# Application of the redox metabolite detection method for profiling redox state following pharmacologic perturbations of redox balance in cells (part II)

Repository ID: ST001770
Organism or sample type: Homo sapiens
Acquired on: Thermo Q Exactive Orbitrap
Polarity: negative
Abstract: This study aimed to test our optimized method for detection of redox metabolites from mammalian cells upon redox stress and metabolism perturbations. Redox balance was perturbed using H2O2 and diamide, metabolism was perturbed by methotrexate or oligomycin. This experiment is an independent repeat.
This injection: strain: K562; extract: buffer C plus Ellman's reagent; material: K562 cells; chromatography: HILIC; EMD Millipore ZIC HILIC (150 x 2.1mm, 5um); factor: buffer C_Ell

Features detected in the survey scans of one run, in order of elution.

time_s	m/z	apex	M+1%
1182	414.767	6.8e5	-
1182	74.968	6.4e5	-
1182	514.684	5.2e5	-
1182	260.906	3.2e5	-
1182	416.764	2.5e5	-
1182	116.956	2.0e5	-
1182	296.824	1.7e5	-
1182	221.891	1.2e5	-
1182	752.557	9.1e4	-
1182	116.965	8.6e4	-
1182	210.882	8.4e4	-
1182	872.497	8.2e4	-
1182	300.860	8.2e4	-
1182	174.924	8.0e4	-
1182	654.597	7.6e4	-
1182	736.582	7.5e4	-
1182	616.641	7.1e4	-
1182	396.798	7.0e4	-
1182	194.908	6.7e4	-
1182	224.166	6.4e4	-
1184	574.687	1.1e5	22
1184	392.785	9.7e4	-
1184	340.814	8.3e4	-
1185	139.976	9.9e5	-
1185	436.774	9.3e5	5
1185	216.916	8.1e5	-
1185	612.645	4.5e5	-
1185	172.926	4.0e5	-
1185	254.872	3.6e5	-
1185	650.600	2.9e5	-
1185	240.858	2.7e5	-
1185	652.598	2.1e5	-
1185	177.932	1.7e5	-
1185	536.730	1.7e5	-
1185	750.559	1.6e5	-
1185	788.514	1.1e5	-
1185	772.541	1.1e5	-
1185	554.678	9.8e4	-
1185	888.471	9.6e4	-
1185	98.949	9.2e4	-
1185	434.737	8.5e4	-
1185	97.984	8.4e4	-
1185	256.870	8.4e4	-
1185	910.452	7.8e4	-
1185	636.689	7.6e4	-
1185	674.647	7.2e4	-
1185	222.891	6.6e4	-
1185	150.960	6.3e4	-
1185	310.839	6.2e4	-
1186	512.686	9.4e5	-
1186	614.643	2.2e5	-
1187	298.862	3.9e5	-
1187	378.770	1.6e5	-
1187	712.602	1.2e5	-
1187	314.851	9.7e4	-
1187	890.470	9.5e4	-
1187	926.426	8.5e4	-
1187	928.424	8.1e4	-
1187	538.728	7.3e4	-
1187	240.864	7.2e4	-
1187	912.451	7.2e4	-
1187	394.783	6.5e4	-
1189	95.986	1.0e6	-
1189	474.731	6.0e5	-
1189	432.738	5.5e5	-
1189	476.728	2.6e5	-
1189	568.653	2.5e5	-
1189	218.914	1.5e5	-
1189	570.651	1.4e5	-
1189	516.682	1.4e5	-
1189	236.871	1.1e5	-
1189	398.819	8.4e4	-
1189	714.600	8.0e4	-
1189	852.515	7.8e4	-
1189	892.469	6.6e4	-
1189	676.644	6.5e4	-
1189	236.877	6.1e4	-
1189	613.646	5.9e4	-
1189	513.689	5.7e4	-
1191	790.513	7.7e4	-
1191	141.974	7.6e4	-
1191	156.940	6.5e4	-
1191	774.539	5.9e4	-
1191	874.496	5.6e4	-
1193	272.838	5.7e4	-
1195	172.917	1.6e5	-
1195	232.905	8.2e4	-
1198	94.993	4.1e5	-
1198	294.135	5.9e4	-
1200	235.122	3.6e5	-
1200	116.956	1.1e5	-
1202	94.981	7.4e5	-
1202	116.965	7.1e4	-
1205	618.653	8.8e4	-
1206	154.062	6.6e4	-
1211	536.705	8.2e4	-
1212	482.736	5.7e4	-
1212	520.731	5.6e4	-
1213	464.765	9.4e4	-
1215	342.826	2.5e5	-
1217	382.819	1.3e5	-
1217	298.877	9.2e4	-
1217	448.790	8.5e4	-
1220	216.931	7.0e4	-
1222	94.981	6.1e5	-
1222	260.880	3.4e5	2
1222	326.852	1.7e5	-
1222	366.845	9.1e4	-
1222	238.889	8.7e4	-
1226	94.993	5.7e5	-
1226	143.108	4.4e5	-
1226	121.030	3.2e5	-
1228	94.981	6.7e5	-
1228	89.025	2.5e5	-
1231	115.077	2.7e5	-
1233	94.993	6.2e5	-
1233	90.971	2.8e5	-
1233	244.906	2.2e5	-
1237	121.030	3.3e5	-
1239	100.986	3.8e5	-
1241	282.903	8.3e4	-
1246	91.022	7.5e5	-
1246	115.076	2.9e5	-
1248	94.993	6.6e5	-
1248	121.030	3.1e5	-
1255	90.971	2.5e5	-
